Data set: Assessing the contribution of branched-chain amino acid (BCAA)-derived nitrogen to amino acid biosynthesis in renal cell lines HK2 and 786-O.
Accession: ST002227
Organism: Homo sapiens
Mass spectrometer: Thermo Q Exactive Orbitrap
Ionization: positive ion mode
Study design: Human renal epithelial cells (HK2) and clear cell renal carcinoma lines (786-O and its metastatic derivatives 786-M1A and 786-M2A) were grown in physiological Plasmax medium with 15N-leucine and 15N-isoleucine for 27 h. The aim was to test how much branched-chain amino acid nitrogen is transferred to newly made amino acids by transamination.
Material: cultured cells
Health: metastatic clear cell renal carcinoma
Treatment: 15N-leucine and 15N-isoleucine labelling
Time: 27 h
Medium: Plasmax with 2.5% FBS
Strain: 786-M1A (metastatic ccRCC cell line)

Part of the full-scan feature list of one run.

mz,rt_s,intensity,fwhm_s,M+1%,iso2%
261.603,577,1.1e6,9,-,-
258.109,578,8.9e8,19,9,1
537.193,578,4.1e7,15,20,4
133.073,578,1.8e7,10,-,-
283.109,578,1.7e6,15,-,-
362.082,579,1.1e7,20,16,-
262.102,579,4.0e6,14,-,-
361.086,579,2.9e6,19,-,-
132.036,579,2.0e6,10,-,-
104.107,581,8.7e6,10,5,-
258.098,581,5.1e6,14,-,-
259.106,581,2.9e6,19,-,-
258.064,581,2.1e6,16,-,-
184.073,581,1.9e6,19,-,-
258.149,581,1.8e6,21,-,-
257.996,581,1.5e6,14,-,-
258.060,581,1.2e6,14,-,-
280.091,582,5.3e7,20,9,1
83.060,582,2.6e6,41,-,-
491.178,583,5.2e6,14,23,-
296.065,583,2.5e6,24,9,-
110.027,583,1.3e6,16,-,-
110.071,584,5.5e6,8,-,-
336.086,584,2.2e6,17,-,-
129.066,586,1.9e6,16,-,-
114.127,591,1.1e6,38,-,-
156.076,592,6.1e7,29,6,-
110.071,592,8.3e6,26,-,-
133.073,592,6.6e6,20,-,-
100.112,592,2.4e6,30,-,-
349.116,592,1.9e6,50,-,-
104.070,593,7.8e6,5,-,-
114.091,593,2.0e6,10,-,-
104.107,594,1.5e6,14,-,-
178.058,596,1.6e6,37,5,-
83.060,597,2.0e6,6,5,-
132.061,597,1.1e6,8,-,-
162.112,602,5.1e6,5,-,-
116.070,602,1.5e6,5,-,-
84.044,603,3.8e6,19,-,-
147.076,605,1.7e8,15,0,1
130.050,605,1.3e8,14,0,1
169.058,605,1.1e7,15,6,-
148.079,605,1.0e7,14,2,-
171.076,605,7.9e6,18,7,1
131.053,605,6.9e6,14,10,-
101.071,605,3.3e6,25,6,-
100.112,605,2.9e6,18,-,-
114.091,605,2.0e6,50,-,-
216.066,605,1.4e6,21,-,-
148.073,605,1.3e6,15,-,-
83.060,606,2.0e6,16,-,-
133.060,608,2.2e6,14,5,-
104.070,611,8.6e6,6,-,-
405.208,612,1.1e6,18,15,-
111.066,615,1.8e6,29,-,-
90.055,617,1.2e7,14,4,-
233.914,617,1.1e6,53,21,91
86.060,620,1.4e6,23,-,-
171.112,621,9.0e6,393,-,-
111.116,621,1.5e6,54,-,-
139.017,621,1.2e6,54,-,-
104.070,622,1.5e7,11,5,-
234.076,623,1.5e7,10,7,4
445.163,623,1.1e6,6,18,-
250.050,625,2.2e6,10,7,7
157.080,625,2.0e6,11,-,-
190.107,627,4.7e6,251,-,-
110.071,627,3.6e6,10,-,-
170.057,627,2.3e6,39,-,-
541.159,627,1.5e6,9,32,-
519.177,628,4.5e6,10,35,15
90.055,628,4.0e6,6,-,-
118.086,628,3.6e6,12,7,-
101.059,628,1.1e6,12,-,-
310.086,630,9.1e6,14,15,3
103.052,630,3.2e6,5,-,-
233.058,630,1.5e6,11,-,-
308.090,631,2.6e8,14,-,-
309.087,631,6.2e7,14,3,5
330.072,631,2.1e7,16,4,5
179.048,631,3.3e6,14,-,-
615.172,631,1.5e6,10,-,-
106.050,631,1.5e6,15,-,-
637.154,631,1.4e6,10,59,28
150.060,632,6.6e6,6,-,-
346.046,632,1.9e6,16,-,-
331.068,633,4.9e6,16,12,2
131.033,633,1.5e6,6,-,-
148.109,633,1.3e6,13,-,-
149.051,633,1.2e6,10,-,-
172.073,635,2.6e6,18,-,-
149.057,636,1.6e8,15,-,-
130.049,636,1.4e8,15,6,1
131.046,636,3.8e7,15,-,-
102.055,636,2.3e7,14,5,2
171.076,636,9.6e6,16,-,-
151.061,636,1.4e6,14,-,-
148.060,637,5.6e8,10,6,1
84.044,637,1.5e7,15,5,1
103.052,637,6.4e6,13,5,-
85.041,638,4.0e6,14,3,-
148.079,640,2.1e6,13,-,-
132.050,640,2.1e6,16,-,-
359.147,641,1.2e6,21,-,-
664.113,642,2.5e7,13,37,11
332.560,644,1.3e7,13,36,-
542.066,644,1.3e6,14,35,-
136.061,644,1.2e6,14,-,-
198.052,645,1.4e6,11,-,-
216.062,646,2.1e7,11,6,-
123.055,646,5.3e6,23,7,-
100.112,646,3.1e6,39,-,-
83.060,646,2.4e6,29,-,-
473.118,646,2.0e6,12,18,-
427.149,646,1.8e6,10,15,-
212.094,647,1.2e8,43,7,4
238.044,647,4.0e6,11,6,-
227.113,647,3.0e6,11,12,-
194.084,649,1.3e7,49,8,5
361.181,649,1.9e6,11,-,-
132.076,650,8.4e7,5,-,-
258.109,650,6.1e7,5,9,-
116.070,650,1.5e7,5,-,-
162.112,650,1.5e7,5,-,-
280.091,650,3.8e6,5,-,-
135.041,654,3.5e6,6,6,-
88.039,656,1.4e6,11,-,-
176.102,657,6.6e7,11,7,1
159.076,657,3.9e7,11,7,1
134.044,657,1.6e7,13,4,1
113.071,657,2.3e6,9,6,2
214.058,659,1.7e6,14,9,-
116.070,659,1.1e6,8,-,-
162.075,659,1.1e6,11,-,-
198.084,660,1.2e7,15,7,1
245.112,660,1.2e6,11,14,-
188.175,668,1.2e6,130,-,-
100.112,670,7.0e6,13,-,-
104.070,674,8.3e6,33,-,-
445.163,674,1.4e6,21,18,8
101.071,674,1.2e6,11,-,-
184.073,675,1.3e8,31,6,1
262.050,675,5.3e6,33,4,3
206.055,675,4.8e6,34,-,-
250.050,675,2.9e6,47,8,-
101.115,679,2.2e6,14,-,-
100.112,683,2.6e7,14,-,-
100.112,688,2.6e7,15,8,-
489.113,690,1.8e6,11,19,5
216.066,691,2.4e6,38,7,-
83.060,691,1.6e6,20,-,-
101.071,691,1.6e6,31,-,-
234.076,693,3.1e7,41,7,1
203.052,693,3.1e6,14,6,-
244.078,694,1.6e6,15,11,-
399.143,695,1.6e7,18,-,-
400.140,695,4.3e6,18,22,4
183.110,696,7.2e6,13,8,-
161.128,696,4.1e6,15,8,-
236.072,696,1.3e6,43,11,-
608.086,698,4.8e6,11,32,9
204.086,698,2.0e6,13,9,-
212.042,700,5.5e6,11,5,-
104.107,708,2.5e7,5,-,-
83.060,708,1.3e6,6,-,-
104.107,713,5.2e7,6,6,-
104.070,713,6.9e6,8,-,-
111.066,713,1.6e6,76,-,-
83.060,713,1.3e6,9,-,-
128.953,713,1.2e6,20,-,-
101.071,715,1.2e6,321,-,-
261.120,722,1.4e6,33,10,-
104.070,723,9.1e6,15,-,-
131.117,723,3.1e6,14,8,-
114.091,723,2.5e6,392,7,-
308.090,725,3.8e6,39,6,4
148.060,725,2.4e6,34,6,-
265.111,734,1.9e6,30,-,-
83.060,739,1.4e6,255,-,-
144.982,743,2.4e7,40,5,45
428.035,744,1.9e6,33,-,-
239.138,748,3.8e6,399,13,-
584.086,748,2.2e6,10,29,7
405.008,748,1.4e6,10,-,-
422.034,748,1.3e6,10,-,-
288.252,751,1.3e6,116,-,-
618.943,764,3.3e6,26,-,-
618.693,764,3.1e6,33,52,-
618.569,764,2.6e6,28,91,-
707.077,764,2.0e6,30,8,-
618.071,764,1.7e6,25,-,-
617.820,764,1.4e6,24,107,-
618.818,766,3.4e6,28,37,-
617.946,766,1.7e6,24,111,-
707.220,767,1.6e6,28,-,-
706.792,767,1.5e6,25,27,-
277.102,768,3.0e6,11,11,6
242.641,768,2.9e6,14,17,-
278.099,768,1.6e6,9,9,-
707.363,768,1.4e6,29,-,-
706.079,768,1.1e6,29,-,-
706.934,769,1.9e6,26,15,-
618.196,769,1.3e6,35,-,-
710.075,794,1.1e6,34,-,-
508.998,795,1.4e6,42,-,-
710.929,795,1.2e6,34,26,-
710.644,797,1.1e6,36,-,-
508.001,800,4.2e6,42,-,-
203.150,804,2.5e6,17,8,-
710.787,806,1.1e6,37,14,-
100.112,825,2.7e6,15,-,-
138.068,826,2.3e6,5,-,-
137.064,826,1.6e6,18,-,-
137.070,829,4.9e8,6,-,-
261.120,829,1.2e6,100,-,-
137.054,831,1.7e6,10,-,-
369.248,831,1.6e6,15,14,-
137.027,831,1.4e6,14,-,-
137.070,834,6.3e8,5,8,-
716.053,834,1.2e6,5,-,-
137.066,836,5.5e6,16,-,-
138.068,836,4.8e6,15,6,-
137.065,836,4.5e6,11,-,-
189.159,836,2.6e6,14,12,-
137.088,836,1.9e6,10,11,-
139.017,838,2.0e6,106,-,-
716.136,838,1.1e6,6,-,-
137.086,839,2.6e6,15,8,-
137.052,839,1.4e6,6,-,-
136.062,848,3.5e6,9,-,-
89.107,850,1.5e6,22,-,-
133.097,857,5.0e6,17,-,-
116.070,857,3.1e6,18,6,-
144.101,866,1.5e6,17,9,-
161.128,867,5.2e6,16,8,-
89.107,869,2.0e6,20,-,-
157.169,874,1.3e6,268,-,-
322.076,882,3.7e6,10,7,-
246.180,888,6.3e6,14,12,-
89.107,891,3.3e6,21,-,-
89.107,899,3.4e6,9,-,-
89.107,904,3.3e6,5,-,-
147.112,914,7.3e6,13,6,-
130.086,914,3.3e6,15,7,-
89.107,933,4.1e6,20,-,-
175.118,937,1.8e6,17,8,-
250.999,946,1.2e6,403,-,-
89.107,950,4.2e6,18,-,-
328.010,966,1.2e6,406,-,-
331.001,968,3.7e6,406,-,-
218.185,973,1.8e6,55,12,-
97.991,1008,1.1e6,254,-,-
89.107,1011,2.6e6,6,-,-
104.070,1017,3.3e6,31,-,-
89.107,1017,2.9e6,24,-,-
171.112,1030,6.5e6,33,-,-
139.017,1030,2.6e6,196,5,-
330.007,1030,1.2e6,404,-,-
144.982,1039,7.9e6,39,-,-
202.921,1044,1.7e6,31,-,-
128.947,1045,1.9e6,6,-,-
212.032,1045,1.8e6,19,-,-
128.948,1049,3.1e6,14,-,-
128.967,1049,1.6e6,9,-,-
398.883,1049,1.5e6,14,-,-
610.863,1050,3.6e6,14,-,-
358.917,1050,2.8e6,17,-,-
658.772,1050,2.3e6,12,10,-
274.934,1050,2.2e6,18,-,-
128.939,1050,2.1e6,13,-,-
738.808,1050,2.1e6,14,13,-
128.959,1050,1.6e6,17,-,-
720.772,1050,1.4e6,14,-,-
128.994,1050,1.1e6,17,-,-
168.945,1051,6.2e7,19,-,-
340.880,1051,3.3e7,17,3,2
318.899,1051,3.3e7,17,4,2
296.917,1051,1.9e7,18,4,2
446.844,1051,1.2e7,14,4,-
252.927,1051,1.2e7,18,4,2
380.899,1051,1.2e7,17,5,3
464.881,1051,9.8e6,15,-,-
526.881,1051,8.6e6,17,8,5
548.863,1051,7.9e6,14,7,4
570.845,1051,7.3e6,14,7,5
632.845,1051,6.7e6,14,11,5
552.808,1051,6.0e6,14,7,4
508.845,1051,5.2e6,14,7,4
358.891,1051,5.0e6,17,5,-
212.935,1051,4.8e6,18,2,-
716.827,1051,4.6e6,14,11,5
592.826,1051,4.4e6,14,8,4
694.845,1051,3.2e6,14,14,7
636.790,1051,2.7e6,13,11,4
420.865,1051,2.6e6,14,-,-
698.790,1051,2.0e6,12,12,-
354.894,1051,1.9e6,17,-,-
442.899,1051,1.6e6,15,-,-
106.971,1051,1.3e6,21,-,-
128.953,1053,4.2e8,21,1,1
234.917,1053,1.1e8,18,3,1
274.909,1053,7.9e7,17,2,1
380.873,1053,1.8e7,15,4,3
402.881,1053,1.7e7,17,5,3
424.863,1053,1.1e7,15,5,3
208.938,1053,1.1e7,18,-,-
486.863,1053,9.5e6,14,-,-
486.837,1053,6.6e6,14,5,-
654.827,1053,5.2e6,14,11,-
314.901,1053,5.0e6,17,-,-
676.808,1053,3.3e6,13,11,7
614.808,1053,3.1e6,13,7,-
592.800,1053,2.0e6,14,-,-
309.202,1054,3.8e6,30,20,-
530.827,1054,3.6e6,14,-,-
128.948,1056,2.5e6,13,-,-
128.957,1056,2.3e6,21,-,-
732.801,1058,1.1e6,10,-,-
418.855,1059,3.0e6,13,5,7
462.818,1059,2.4e6,12,-,-
128.949,1059,1.6e6,11,-,-
648.819,1059,1.5e6,12,13,9
586.819,1059,1.4e6,12,-,-
502.811,1059,1.4e6,10,-,-
568.782,1059,1.4e6,10,-,-
670.800,1059,1.2e6,10,12,7
356.854,1060,6.3e6,12,3,6
396.847,1060,4.3e6,12,5,8
542.855,1060,2.2e6,12,-,-
480.855,1060,2.1e6,13,11,9
440.837,1060,2.1e6,12,3,10
564.837,1060,1.9e6,13,10,12
502.837,1060,1.7e6,13,4,-
524.819,1060,1.1e6,12,-,-
250.891,1062,2.3e7,14,2,7
290.883,1062,1.5e7,13,2,7
334.873,1062,7.0e6,13,4,6
312.891,1062,3.7e6,13,3,-
78.955,1062,3.6e6,8,-,-
268.901,1062,2.9e6,14,-,-
396.873,1062,2.6e6,13,6,8
224.912,1062,2.1e6,13,-,-
412.821,1063,1.4e6,12,-,-
144.927,1064,8.2e7,17,1,7
184.919,1064,1.4e7,16,1,8
306.857,1064,4.0e6,13,3,13
350.847,1064,2.1e6,13,3,17
228.909,1064,1.5e6,14,-,-
266.864,1065,6.8e6,13,4,14
372.828,1065,1.8e6,12,-,-
328.865,1065,1.1e6,12,-,-
160.901,1067,1.7e7,14,1,15
200.893,1067,3.8e6,14,-,-
78.955,1067,3.4e6,5,-,-
94.929,1067,2.1e6,17,-,-
282.838,1068,1.3e6,11,-,-
176.875,1069,1.5e6,13,-,-
325.176,1072,1.9e6,26,18,7
250.050,1078,5.0e6,78,-,-
104.070,1120,2.4e6,55,-,-
104.070,1132,2.5e6,7,-,-
104.070,1163,2.8e6,42,-,-
139.017,1173,2.3e6,289,-,-
104.070,1204,3.0e6,37,-,-
97.991,1204,1.3e6,173,-,-
234.076,1252,6.4e6,135,-,-
104.070,1261,2.9e6,49,-,-
212.094,1263,3.3e7,231,7,-
194.084,1263,6.4e6,220,-,-
104.070,1271,3.3e6,118,-,-
276.195,1279,4.2e6,22,18,2
98.984,1281,1.2e6,13,-,-
288.252,1283,5.2e6,16,18,2
310.234,1283,2.1e6,14,19,-
316.283,1287,1.9e6,12,20,-
388.225,1289,1.3e6,15,29,5
279.158,1289,1.2e6,34,-,-
151.032,1331,1.1e6,36,9,-
128.953,1388,1.6e6,26,-,-
83.060,1404,1.4e6,76,-,-
124.086,1407,1.1e6,135,-,-
228.268,1414,1.9e6,26,17,-
104.070,1422,3.1e6,83,-,-
104.070,1472,2.8e6,9,-,-
83.060,1476,1.6e6,78,-,-
